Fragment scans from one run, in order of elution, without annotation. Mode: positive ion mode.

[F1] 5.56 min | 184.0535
Big peaks [>20%]: 152.0331,161.0382,170.0426,182.0522. Mid-size peaks [5-20%]: 113.9638,133.0401,141.9577,143.0260,179.0468,184.0543.

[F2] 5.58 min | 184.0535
Big peaks [>20%]: 152.0299,159.9691,161.0355,170.0433,179.0472,182.0522. Mid-size peaks [5-20%]: 129.0711,155.0835,162.0359,172.2241.

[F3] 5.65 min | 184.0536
Big peaks [>20%]: 105.0337,152.0323,161.0366,170.0425,179.0473,182.0497. Mid-size peaks [5-20%]: 87.0105,97.9687,128.0594,177.9724.

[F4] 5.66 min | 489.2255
Big peaks [>20%]: 259.0983,261.1831,489.2219. Mid-size peaks [5-20%]: 189.0558,205.0504,229.0838,251.0654,265.0842,401.2430,445.2400.

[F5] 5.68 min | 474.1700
Big peaks [>20%]: 229.0867,246.0900,251.0703. Mid-size peaks [5-20%]: 230.0912,247.0908,266.0716,269.0772,357.1234,371.1052,380.1122.

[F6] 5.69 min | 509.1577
Big peaks [>20%]: 251.0679,281.0796,299.0912. Mid-size peaks [5-20%]: 266.0756,269.0807,271.1065,272.0633,282.0880,322.1045,509.1625.

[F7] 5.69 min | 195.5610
Big peaks [>20%]: 152.0334,161.0370,170.0419,179.0461,193.0576. Mid-size peaks [5-20%]: 133.0400,142.0476,174.9705,182.0538,184.0562.

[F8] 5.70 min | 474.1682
Big peaks [>20%]: 229.0861,246.0902,251.0697. Mid-size peaks [5-20%]: 247.0939,255.0802,266.0728,269.0804,360.1165,371.1117. Small peaks [<5%]: 252.0720.

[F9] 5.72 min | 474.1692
Big peaks [>20%]: 229.0873,246.0888,251.0683. Mid-size peaks [5-20%]: 187.0372,230.0867,247.0928,266.0694,269.0834,360.1120,371.1041.

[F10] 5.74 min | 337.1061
Big peaks [>20%]: 337.1084. Mid-size peaks [5-20%]: 170.9201,197.1051,199.1090,207.1517,215.0268,215.1084,222.9861,275.2067,276.0634.

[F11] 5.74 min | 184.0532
Big peaks [>20%]: 161.0372,170.0420,179.0510,182.0514. Mid-size peaks [5-20%]: 113.9664,152.0339,159.9689,164.0346,172.0078,180.0511.

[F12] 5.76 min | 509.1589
Big peaks [>20%]: 251.0687,281.0801,299.0900. Mid-size peaks [5-20%]: 252.0751,259.0966,269.0803,282.0823,401.1170. Small peaks [<5%]: 300.0940,410.1203.

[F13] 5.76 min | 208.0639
Big peaks [>20%]: 185.0488,194.0539,208.0638. Mid-size peaks [5-20%]: 149.0947,155.0577,158.0350,167.0353,176.0470,197.0619,199.0618.

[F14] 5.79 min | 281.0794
Big peaks [>20%]: 281.0789.

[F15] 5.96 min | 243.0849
Big peaks [>20%]: 86.0727,131.0464,147.0415,155.0837,175.0397,187.0423,189.0574,201.0562,215.0724,227.0736.

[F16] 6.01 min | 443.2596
Big peaks [>20%]: 187.1125,213.1282,331.1698. Mid-size peaks [5-20%]: 155.0862,171.0800,188.1140,305.1538,349.1779,425.2531,443.2624.

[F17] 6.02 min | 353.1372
Big peaks [>20%]: 213.1288,349.0591,353.1418. Mid-size peaks [5-20%]: 179.0686,197.1178,198.1075,203.0706,217.1542,331.0545,333.0634.

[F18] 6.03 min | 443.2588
Big peaks [>20%]: 187.1122,213.1279. Mid-size peaks [5-20%]: 155.0860,172.0880,188.1163,305.1523,331.1676,349.1799,425.2460,443.2562.

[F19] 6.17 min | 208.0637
Big peaks [>20%]: 176.0435,185.0487,194.0528. Mid-size peaks [5-20%]: 128.0616,132.0527,155.0666,169.9609,172.9914,184.9693,190.0498.

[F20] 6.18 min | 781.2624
Big peaks [>20%]: 265.0845,281.0790. Mid-size peaks [5-20%]: 266.0877,299.0872,416.1243,522.1182,523.1730,536.1637,536.6642,539.1696.

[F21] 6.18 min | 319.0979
Big peaks [>20%]: 259.0976,281.0804,287.0775,296.0825,305.0884. Mid-size peaks [5-20%]: 205.0467,278.0718,299.0897,306.0892,315.0567.

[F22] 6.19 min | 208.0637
Big peaks [>20%]: 125.9878,176.0425,184.9698,185.0483,194.0536,208.0630. Mid-size peaks [5-20%]: 167.0359,175.0310,197.0561,199.0667.

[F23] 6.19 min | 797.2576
Big peaks [>20%]: 281.0792,299.0889,539.1678. Mid-size peaks [5-20%]: 282.0818,540.1755. Small peaks [<5%]: 300.0938.

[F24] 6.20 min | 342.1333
Big peaks [>20%]: 120.0450,204.1022. Mid-size peaks [5-20%]: 121.0454,136.0749,161.0941,205.0827,274.0647,297.1103,308.0894,317.0951.

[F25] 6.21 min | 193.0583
Big peaks [>20%]: 152.0336,161.0351,170.0442,179.0485. Mid-size peaks [5-20%]: 104.9069,108.9562,132.0157,135.0481,144.0255,184.0602.

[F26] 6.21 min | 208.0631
Big peaks [>20%]: 125.9858,143.9971,167.0401,176.0431,185.0463,194.0562,208.0651. Mid-size peaks [5-20%]: 120.9545,128.0600,185.8162.

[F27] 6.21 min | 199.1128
Big peaks [>20%]: 174.9732,185.0425,194.0533,199.1102. Mid-size peaks [5-20%]: 131.0529,170.0737,175.9756,176.0297,176.9820,193.0640.

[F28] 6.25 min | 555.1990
Big peaks [>20%]: 281.0803,297.1112. Mid-size peaks [5-20%]: 280.1343,298.1115,299.0911,345.0657. Small peaks [<5%]: 175.0416,234.1205,275.1272,499.2426.

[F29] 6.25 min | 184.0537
Big peaks [>20%]: 152.0292,155.0648,155.0868,161.0365,170.0419,177.9848,178.0579,179.0164,179.0485,182.0510.

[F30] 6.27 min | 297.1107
Big peaks [>20%]: 169.1002,197.0961,273.0787,274.0889,280.2658,282.0837,297.1125. Mid-size peaks [5-20%]: 141.0712,168.0444,275.0366.

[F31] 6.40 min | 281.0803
Big peaks [>20%]: 259.0838,268.0860,281.0773. Mid-size peaks [5-20%]: 115.0763,133.0667,188.1985,198.9708,227.0724,251.0883,263.0823.

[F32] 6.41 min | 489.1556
Big peaks [>20%]: 203.0708,245.0811,273.0643. Mid-size peaks [5-20%]: 175.0393,204.0752,244.0629,246.0845,259.0970,272.0557,486.1588.

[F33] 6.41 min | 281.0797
Big peaks [>20%]: 273.0815,281.0820. Mid-size peaks [5-20%]: 115.0763,121.0261,204.0734,235.0137,248.9974,251.0842,259.0778,279.0998.

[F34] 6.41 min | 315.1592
Big peaks [>20%]: 203.0352,259.0994,315.1633. Mid-size peaks [5-20%]: 105.0335,175.0385,203.0746,204.0443,238.0551,246.2796,272.1506.

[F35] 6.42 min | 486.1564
Big peaks [>20%]: 203.0710,245.0817,272.0567,273.0639,486.1535. Mid-size peaks [5-20%]: 175.0397,244.0623,259.0947,274.0668,483.1776.

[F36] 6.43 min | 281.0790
Big peaks [>20%]: 248.1334,281.0808. Mid-size peaks [5-20%]: 134.0272,134.0598,143.0851,168.0546,210.9751,235.0668,255.0909,271.1239.

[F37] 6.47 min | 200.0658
Big peaks [>20%]: 125.0015,155.0884,157.0647,167.0347,168.0446,176.9794,177.0465,185.0554,186.0517,200.0658.

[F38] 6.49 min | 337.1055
Big peaks [>20%]: 170.1248,337.1054. Mid-size peaks [5-20%]: 86.0698,151.1104,169.1200,170.0577,230.0896,247.8211,308.9076,333.0612.

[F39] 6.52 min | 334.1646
Big peaks [>20%]: 85.0643,166.0513,169.1236,170.1292,309.0692. Mid-size peaks [5-20%]: 85.0832,145.0717,250.0742,259.1054,321.1426.

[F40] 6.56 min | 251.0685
Big peaks [>20%]: 251.0664. Mid-size peaks [5-20%]: 134.0607,177.0466,179.1483,189.0597,208.0902,209.0369,209.9587,227.0688,232.9378.

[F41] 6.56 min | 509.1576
Big peaks [>20%]: 251.0685,267.0648,281.0786,299.0843,509.1536. Mid-size peaks [5-20%]: 265.0851,266.0869,269.0760,282.0785,507.1416.

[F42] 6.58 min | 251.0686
Big peaks [>20%]: 217.1932,251.0656. Mid-size peaks [5-20%]: 105.0372,134.9429,139.1101,145.1037,174.0422,230.0866,235.2057,245.1077.

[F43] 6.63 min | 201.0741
Big peaks [>20%]: 178.0597,187.0588,201.0742. Mid-size peaks [5-20%]: 140.0362,151.0440,158.9605,169.0560,176.0465,189.0525,190.0657.

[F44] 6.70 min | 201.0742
Big peaks [>20%]: 178.0573,187.0621. Mid-size peaks [5-20%]: 126.0511,144.8691,158.0549,169.0573,176.9776,177.0571,188.1197,201.0755.

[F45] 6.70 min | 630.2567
Big peaks [>20%]: 291.1093,395.1526,395.6514,404.1596,507.1792,508.2010,508.7027. Mid-size peaks [5-20%]: 282.1038,394.1326,396.1581.

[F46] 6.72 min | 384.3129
Big peaks [>20%]: 161.1336,219.1759,371.1036,384.3128. Mid-size peaks [5-20%]: 162.1354,164.0712,165.0676,201.1241,266.0677,304.0702.

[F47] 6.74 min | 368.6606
Big peaks [>20%]: 197.0897,249.0895,255.0688,264.0748,273.0783,357.1548,357.6539,358.1551. Mid-size peaks [5-20%]: 195.0569,365.0998.

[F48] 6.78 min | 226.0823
Big peaks [>20%]: 159.0428,175.0392,186.0674,187.0373,203.0672,212.0740,213.0565,214.0642,224.0815. Mid-size peaks [5-20%]: 189.0556.

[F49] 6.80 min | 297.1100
Big peaks [>20%]: 273.0791,274.0854,283.0923,297.1125. Mid-size peaks [5-20%]: 177.0434,257.0631,264.0717,265.0759,266.0749,275.0864.

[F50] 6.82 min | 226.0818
Big peaks [>20%]: 131.0479,145.0656,147.0463,159.0437,175.0401,187.0410,201.0508,213.0547,214.0624. Mid-size peaks [5-20%]: 190.0697.

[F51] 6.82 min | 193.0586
Big peaks [>20%]: 152.0324,155.0874,161.0387,170.0446,179.0477,181.0997,193.0593. Mid-size peaks [5-20%]: 163.0919,168.9462,172.1214.

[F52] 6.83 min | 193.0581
Big peaks [>20%]: 161.0382,170.0421,178.0550,179.0489,187.0594,193.0577. Mid-size peaks [5-20%]: 113.8786,155.0409,169.0428,185.1959.

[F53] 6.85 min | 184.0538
Big peaks [>20%]: 135.0557,161.0374,163.8039,169.1104,170.0029,170.0423,171.9918,173.0405,179.0486,182.0476.

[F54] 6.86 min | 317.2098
Big peaks [>20%]: 81.0306,149.0624,170.0439,175.0341,229.0855,243.1712,259.1001,274.0851,317.2089. Mid-size peaks [5-20%]: 265.0849.

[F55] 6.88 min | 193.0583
Big peaks [>20%]: 122.0173,143.0269,152.0282,160.0118,161.0377,170.0455,178.0600,187.0622,190.0682,193.0611.

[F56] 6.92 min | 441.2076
Big peaks [>20%]: 159.0811,189.0565,203.0703,229.0862,281.1137,309.1507,441.2058. Mid-size peaks [5-20%]: 145.0672,187.0382,267.0980.

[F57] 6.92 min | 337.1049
Big peaks [>20%]: 337.1044. Mid-size peaks [5-20%]: 133.1023,189.1311,195.0544,204.1789,229.0903,304.2052,335.1221. Small peaks [<5%]: 264.1148,267.0841.

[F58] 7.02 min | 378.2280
Big peaks [>20%]: 150.0536,189.0550,231.1037,333.1687,335.1278,353.1382,378.2313. Mid-size peaks [5-20%]: 218.1189,336.1288,376.1490.

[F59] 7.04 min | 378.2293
Big peaks [>20%]: 335.1267,353.1393. Mid-size peaks [5-20%]: 150.0538,189.0544,231.1020,333.1698,336.1275,354.1422,376.1526,378.2318.

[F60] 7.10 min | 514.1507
Big peaks [>20%]: 244.0628,272.0575,273.0637,514.1514. Mid-size peaks [5-20%]: 189.0547,243.1020,274.0692,471.1826,472.1863. Small peaks [<5%]: 259.0942.

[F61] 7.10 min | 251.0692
Big peaks [>20%]: 251.0664. Mid-size peaks [5-20%]: 77.0372,158.9821,164.1468,176.9843,189.0546,198.0385,213.0079,217.0999,249.0670.

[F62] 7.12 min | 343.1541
Big peaks [>20%]: 121.0319,142.0801,189.0514,198.0649,241.0851,242.0876,259.0979,260.1027. Mid-size peaks [5-20%]: 85.0644,182.0717.

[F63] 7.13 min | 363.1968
Big peaks [>20%]: 143.0133,233.0531,243.1724,264.0700,337.0753,363.1962. Mid-size peaks [5-20%]: 107.0852,209.0318,218.0307,319.0518.

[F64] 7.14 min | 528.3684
Big peaks [>20%]: 528.3676. Mid-size peaks [5-20%]: 265.0838. Small peaks [<5%]: 100.0764,325.1725,343.1783,451.3195,469.3261,497.1470,525.1320,525.1722.

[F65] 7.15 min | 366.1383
Big peaks [>20%]: 233.0505,264.0695,337.0685,366.1367. Mid-size peaks [5-20%]: 217.0224,232.0458,265.0728,338.0629,364.1446. Small peaks [<5%]: 216.0668.

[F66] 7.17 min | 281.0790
Big peaks [>20%]: 281.0820. Mid-size peaks [5-20%]: 159.0345,161.1221,167.0664,169.0560,229.0870,249.0772,269.1172,272.0009,279.1940.

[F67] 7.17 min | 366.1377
Big peaks [>20%]: 233.0481,264.0697. Mid-size peaks [5-20%]: 173.0614,217.0151,218.0278,223.0636,232.0421,245.1000,266.0962,303.0551.

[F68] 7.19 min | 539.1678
Big peaks [>20%]: 267.0638,281.0793,295.0919,539.1683. Mid-size peaks [5-20%]: 189.0531,268.0700,299.0992,321.1073,498.4934,507.4986.

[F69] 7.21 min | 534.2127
Big peaks [>20%]: 131.0487,177.0544,189.0564,203.0326,257.1190,281.1184,299.1298,420.1422,483.1831,517.1818.

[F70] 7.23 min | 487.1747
Big peaks [>20%]: 189.0585,200.1078,229.0860,243.1021,244.0632,245.0810,259.0993,272.0530,377.1024,485.1974.

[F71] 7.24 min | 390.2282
Big peaks [>20%]: 243.1037,345.1700. Mid-size peaks [5-20%]: 175.0443,189.0531,244.1101,261.1314,346.1735,370.1132,379.1288,390.2234.

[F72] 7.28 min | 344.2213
Big peaks [>20%]: 187.0408,243.1026,299.1656. Mid-size peaks [5-20%]: 147.1140,188.0417,189.0592,245.0500,252.0589,300.1694,323.1901.

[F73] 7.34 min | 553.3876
Big peaks [>20%]: 433.3118,553.3882. Mid-size peaks [5-20%]: 145.0991,157.1031,187.1455,329.1715,434.3162,451.3210,452.3239,535.3820.

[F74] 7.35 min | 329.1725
Big peaks [>20%]: 327.1645,329.1743. Mid-size peaks [5-20%]: 259.1131. Small peaks [<5%]: 121.0326,159.1211,220.0408,245.0787,271.0972,314.1038,323.1897.

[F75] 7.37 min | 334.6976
Big peaks [>20%]: 147.1157,177.0442,195.0538,314.1863,314.6854,323.1872. Mid-size peaks [5-20%]: 95.0841,272.1554,275.1419,323.6852.

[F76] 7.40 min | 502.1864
Big peaks [>20%]: 258.0771,286.0707,502.1868. Mid-size peaks [5-20%]: 189.0541,215.0545,242.2850,259.0826,287.0761,363.2711,381.2797.

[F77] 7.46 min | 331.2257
Big peaks [>20%]: 81.0298,111.0414,243.1729,331.2242. Mid-size peaks [5-20%]: 81.0711,107.0867,145.0217,163.1484,229.0885,244.1746.

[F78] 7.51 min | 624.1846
Big peaks [>20%]: 272.0563,273.0633,624.1850. Mid-size peaks [5-20%]: 217.0554,244.0564,274.0652,352.1370,353.1348,622.0278. Small peaks [<5%]: 622.2111.

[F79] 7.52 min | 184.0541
Big peaks [>20%]: 161.0372,170.0430,179.0507. Mid-size peaks [5-20%]: 133.9782,143.0249,152.0341,180.0457,181.0499,182.0612,184.0540.

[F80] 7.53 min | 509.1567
Big peaks [>20%]: 251.0702,265.0851,269.0782,281.0789,299.0896,509.1618. Mid-size peaks [5-20%]: 203.0730,245.0845,282.0754,507.1668.

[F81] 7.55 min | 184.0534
Big peaks [>20%]: 113.9647,155.0867,161.0382,165.9811,170.0439,173.0461,179.0444,182.0520. Mid-size peaks [5-20%]: 165.0368,169.1837.

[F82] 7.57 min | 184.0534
Big peaks [>20%]: 159.9689,161.0337,170.0433,179.0451,182.0514. Mid-size peaks [5-20%]: 102.9547,139.9666,153.0336,156.1422,175.0532.

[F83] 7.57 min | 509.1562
Big peaks [>20%]: 251.0688,265.0836,281.0811,282.0854,299.0865. Mid-size peaks [5-20%]: 229.0869,252.0687,300.0936,507.2066,507.2730.

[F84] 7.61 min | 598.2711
Big peaks [>20%]: 240.1398,356.1650,357.1695,477.2174,478.2276. Mid-size peaks [5-20%]: 105.0716,222.1267,236.1105,250.1221,351.1533.

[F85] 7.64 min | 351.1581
Big peaks [>20%]: 351.1600. Mid-size peaks [5-20%]: 150.0728,187.0753,194.9022,285.9521,304.8914,308.2079,330.4033,331.0151,349.0632.

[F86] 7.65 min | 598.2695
Big peaks [>20%]: 220.1131,222.0904,238.1215,356.1644,477.2171,478.2191. Mid-size peaks [5-20%]: 240.1007,256.1325,337.1008,357.1685.

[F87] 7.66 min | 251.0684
Big peaks [>20%]: 251.0707. Mid-size peaks [5-20%]: 105.0711,119.0879,121.1042,170.9482,177.0236,195.9665,217.9797,229.9986,246.0075.

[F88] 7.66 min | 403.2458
Big peaks [>20%]: 343.2232,403.2438. Mid-size peaks [5-20%]: 81.0282,125.0541,229.0826,244.1096,257.0269,266.0717,281.0717,371.1068.

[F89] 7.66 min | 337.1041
Big peaks [>20%]: 308.9080,337.1056. Mid-size peaks [5-20%]: 196.9086,213.1377,228.1241,237.0915,255.1546,257.0840,273.1568,315.1947.

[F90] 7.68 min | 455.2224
Big peaks [>20%]: 129.0683,159.0798,173.0939,189.0545,203.0718,229.0850,309.1509. Mid-size peaks [5-20%]: 107.0874,131.0499,283.1330.

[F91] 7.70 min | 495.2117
Big peaks [>20%]: 265.0834,493.1614,495.2169. Mid-size peaks [5-20%]: 251.0702,266.0854,267.1025,285.1017. Small peaks [<5%]: 159.0473,161.1332,259.0981.

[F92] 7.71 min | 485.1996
Big peaks [>20%]: 189.0551,242.1180,377.1027,485.1988. Mid-size peaks [5-20%]: 131.0491,190.0585,243.1228,283.1350,378.1074,428.1466.

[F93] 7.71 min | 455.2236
Big peaks [>20%]: 131.0505,159.0810,189.0550,203.0716,229.0867,283.1308,309.1505,455.2193. Mid-size peaks [5-20%]: 129.0697,230.0905.

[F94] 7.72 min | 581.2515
Big peaks [>20%]: 339.1148,340.1185. Mid-size peaks [5-20%]: 284.0596,310.0725,322.1098,324.0877,325.0969,341.1210,479.1860,581.2499.

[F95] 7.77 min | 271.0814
Big peaks [>20%]: 262.0757,271.0808. Mid-size peaks [5-20%]: 168.0444,210.0714. Small peaks [<5%]: 155.0860,181.0658,197.0967,211.0665,225.0911,243.1094.

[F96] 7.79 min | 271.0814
Big peaks [>20%]: 262.0768,271.0819. Mid-size peaks [5-20%]: 177.0496,225.0899. Small peaks [<5%]: 159.0395,168.0495,182.0739,197.0957,255.0840,265.0688.

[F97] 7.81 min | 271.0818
Big peaks [>20%]: 262.0769,271.0817. Mid-size peaks [5-20%]: 147.0423,168.0434,172.0246,182.0721,189.0528,210.0574,211.0782,229.0815.

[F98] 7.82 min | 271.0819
Big peaks [>20%]: 262.0793,271.0802. Mid-size peaks [5-20%]: 159.0364,168.0443,203.0213,229.0870. Small peaks [<5%]: 202.0951,210.0662,262.2917,269.1207.

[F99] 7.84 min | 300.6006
Big peaks [>20%]: 262.0768,271.0808,280.0875,289.0920. Mid-size peaks [5-20%]: 210.0669,298.0890. Small peaks [<5%]: 168.0499,182.0786,189.0541,285.0459.

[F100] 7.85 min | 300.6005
Big peaks [>20%]: 271.0809,280.0884,289.0911. Mid-size peaks [5-20%]: 177.0480,201.1641,225.0871,262.0789. Small peaks [<5%]: 159.0376,182.0726,209.0590.

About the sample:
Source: Citrus sinensis
MS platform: maXis 4G
Preparation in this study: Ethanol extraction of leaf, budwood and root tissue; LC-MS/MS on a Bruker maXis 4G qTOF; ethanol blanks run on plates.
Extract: ethanol
Material: Roots
Disease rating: 2
Strain: Parson Brown scion
Genotype: rootstock Sour Orange
Setting: orchard grove
Health: Survivor
Data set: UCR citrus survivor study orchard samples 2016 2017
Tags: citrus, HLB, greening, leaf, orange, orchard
